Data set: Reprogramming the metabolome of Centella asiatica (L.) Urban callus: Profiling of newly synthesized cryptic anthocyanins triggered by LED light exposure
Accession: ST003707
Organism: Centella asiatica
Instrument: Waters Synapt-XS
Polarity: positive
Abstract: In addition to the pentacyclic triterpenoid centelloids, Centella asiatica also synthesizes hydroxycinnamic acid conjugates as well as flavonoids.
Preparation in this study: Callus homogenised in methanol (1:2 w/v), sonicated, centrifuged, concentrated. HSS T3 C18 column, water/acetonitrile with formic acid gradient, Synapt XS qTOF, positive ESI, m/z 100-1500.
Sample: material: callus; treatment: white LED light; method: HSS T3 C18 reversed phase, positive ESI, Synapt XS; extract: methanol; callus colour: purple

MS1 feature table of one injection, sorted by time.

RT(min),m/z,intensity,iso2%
5.94,936.304,5.9e2,-
5.95,220.137,4.7e3,-
5.96,544.222,8.1e2,-
5.97,178.067,6.7e2,-
5.97,440.252,6.5e2,-
5.97,206.063,1.9e3,-
6.00,247.188,1.1e3,-
6.04,201.141,6.2e2,-
6.13,357.244,1.3e3,-
6.16,361.143,7.3e2,-
6.17,356.187,8.6e2,-
6.26,385.253,8.8e2,-
6.28,499.236,1.1e3,-
6.29,472.180,7.8e2,11
6.29,188.087,2.9e4,1
6.29,246.145,6.7e2,-
6.30,205.116,4.5e4,1
6.34,543.266,5.2e3,6
6.36,231.070,1.7e3,-
6.36,321.146,2.3e3,-
6.36,249.083,8.3e2,-
6.36,377.118,6.3e2,-
6.37,356.186,2.7e3,5
6.37,339.159,2.2e3,-
6.38,361.142,7.8e3,-
6.38,303.134,3.4e3,-
6.42,354.171,1.3e3,-
6.42,359.127,1.4e3,-
6.45,176.090,6.2e2,-
6.46,336.158,6.4e2,-
6.46,329.211,5.8e2,-
6.49,454.234,1.8e3,-
6.51,197.146,1.1e3,-
6.51,215.159,9.3e3,1
6.51,408.166,7.5e2,-
6.57,229.138,2.3e3,-
6.58,339.159,1.7e3,-
6.59,231.070,2.0e3,-
6.59,266.137,1.3e3,-
6.59,249.082,1.1e3,-
6.59,361.142,9.1e3,3
6.59,356.186,6.0e3,-
6.59,321.147,2.8e3,-
6.60,303.133,4.6e3,-
6.60,377.118,7.5e2,14
6.62,261.114,1.7e3,-
6.63,354.171,6.1e2,-
6.64,359.127,7.1e2,-
6.65,261.146,1.0e3,-
6.69,502.194,1.2e3,10
6.70,396.129,6.9e2,-
6.71,408.166,1.1e4,3
6.72,396.132,8.7e2,-
6.77,303.166,6.2e2,-
6.83,377.118,1.0e3,-
6.83,249.083,6.9e2,-
6.83,231.071,2.4e3,-
6.83,339.159,1.0e3,-
6.83,322.148,9.1e2,-
6.84,321.146,6.5e3,3
6.84,356.187,6.5e3,-
6.84,303.135,1.2e4,3
6.84,361.142,1.2e4,3
6.84,195.131,9.7e2,-
6.84,285.122,6.4e2,-
6.86,298.123,2.5e3,8
6.87,502.241,7.2e2,13
6.87,229.139,1.6e3,-
6.88,237.145,8.6e2,-
6.89,261.167,1.6e3,-
6.95,375.159,2.2e3,-
6.95,353.174,2.1e3,-
6.96,335.161,6.9e2,-
6.99,399.125,1.4e3,-
7.00,359.128,6.7e2,-
7.00,394.170,2.3e3,7
7.01,413.175,9.4e2,-
7.02,431.188,7.0e2,-
7.07,406.170,6.5e2,-
7.07,426.232,6.0e2,-
7.10,502.241,1.3e3,-
7.11,326.171,1.0e3,-
7.11,331.129,6.3e2,-
7.11,190.067,8.3e2,-
7.23,397.109,5.9e2,-
7.23,217.116,2.4e3,-
7.25,229.138,1.2e3,-
7.25,350.202,1.1e3,-
7.28,295.155,1.7e3,-
7.31,195.130,1.9e3,-
7.31,213.142,6.6e2,-
7.34,177.071,6.8e2,-
7.35,195.082,1.6e3,-
7.35,261.147,4.7e3,-
7.40,326.173,2.9e3,-
7.40,331.129,1.6e3,-
7.40,497.169,1.0e3,-
7.40,231.070,8.0e2,-
7.42,464.217,1.2e3,-
7.42,469.172,1.0e3,-
7.47,355.133,1.4e3,-
7.48,398.165,6.3e2,-
7.49,335.090,6.8e2,-
7.54,339.230,7.5e2,-
7.55,339.232,7.0e2,-
7.55,261.145,1.5e4,2
7.55,302.176,1.5e3,-
7.57,391.121,1.0e3,-
7.57,280.106,5.4e3,-
7.60,213.142,6.8e2,-
7.61,231.133,3.2e3,-
7.63,345.174,1.7e3,6
7.65,389.176,6.3e2,-
7.70,229.175,4.2e3,-
7.71,509.221,2.9e3,8
7.74,197.146,5.7e3,-
7.74,225.095,7.9e2,-
7.76,339.195,2.3e3,-
7.76,369.110,8.2e2,-
7.76,283.199,6.7e2,-
7.76,243.155,1.2e3,-
7.76,364.155,1.1e3,-
7.76,300.228,7.3e2,-
7.77,279.118,1.5e3,-
7.77,391.240,9.0e2,-
7.77,305.183,6.7e2,-
7.79,390.179,1.1e3,-
7.79,367.192,1.1e4,3
7.79,349.180,2.7e3,-
7.79,231.071,1.2e3,-
7.79,249.082,8.0e2,-
7.80,384.220,1.4e3,-
7.80,331.167,6.2e2,-
7.80,389.176,7.4e3,-
7.80,405.150,6.6e2,16
7.81,229.175,4.2e3,-
7.82,507.213,1.1e3,-
7.82,502.258,7.5e2,-
7.85,227.159,7.8e2,-
7.85,302.140,6.4e2,-
7.85,197.146,7.2e3,-
7.88,243.155,1.6e3,-
7.91,445.204,8.5e2,-
7.95,284.119,7.5e2,-
7.96,229.120,1.9e3,-
7.96,284.122,7.7e2,-
7.97,231.133,1.6e3,-
7.99,389.176,2.8e3,-
7.99,410.145,7.0e2,-
7.99,367.192,3.0e3,-
8.01,447.179,2.7e3,-
8.01,227.158,6.9e2,-
8.05,272.138,6.5e2,-
8.05,279.116,1.2e3,-
8.05,375.162,6.0e2,-
8.06,370.203,6.1e2,-
8.07,197.098,7.9e2,-
8.08,445.176,1.6e3,-
8.08,405.210,7.0e2,-
8.08,263.163,6.4e2,-
8.08,447.184,9.6e2,-
8.08,447.227,6.4e2,-
8.11,425.239,2.5e3,-
8.12,429.170,8.2e2,-
8.14,447.222,1.5e3,-
8.15,310.118,1.4e4,3
8.15,177.071,2.1e3,-
8.20,401.177,6.0e2,-
8.22,440.252,7.8e2,13
8.23,405.212,6.9e3,4
8.23,445.207,4.0e3,-
8.24,344.255,6.5e2,-
8.24,229.120,2.5e3,-
8.24,425.239,3.4e3,4
8.24,447.222,1.4e3,-
8.24,181.114,9.0e2,-
8.28,423.217,7.0e2,-
8.29,447.184,5.8e2,-
8.30,481.174,1.0e3,-
8.31,425.240,4.1e3,3
8.32,426.240,6.9e2,-
8.32,447.222,1.5e3,-
8.32,171.114,6.5e2,-
8.37,411.164,1.1e3,-
8.37,447.208,8.5e2,-
8.38,451.162,3.8e3,4
8.38,446.205,3.7e3,5
8.38,163.090,1.8e3,-
8.39,195.083,7.9e2,-
8.39,460.186,1.0e3,-
8.40,465.140,8.6e2,-
8.41,445.206,7.7e2,-
8.44,243.155,1.2e3,-
8.50,209.147,1.1e3,-
8.50,467.157,7.2e2,14
8.50,462.201,6.2e2,-
8.52,183.108,1.0e3,-
8.54,445.207,2.1e3,-
8.54,405.212,3.8e3,4
8.54,451.160,1.3e3,-
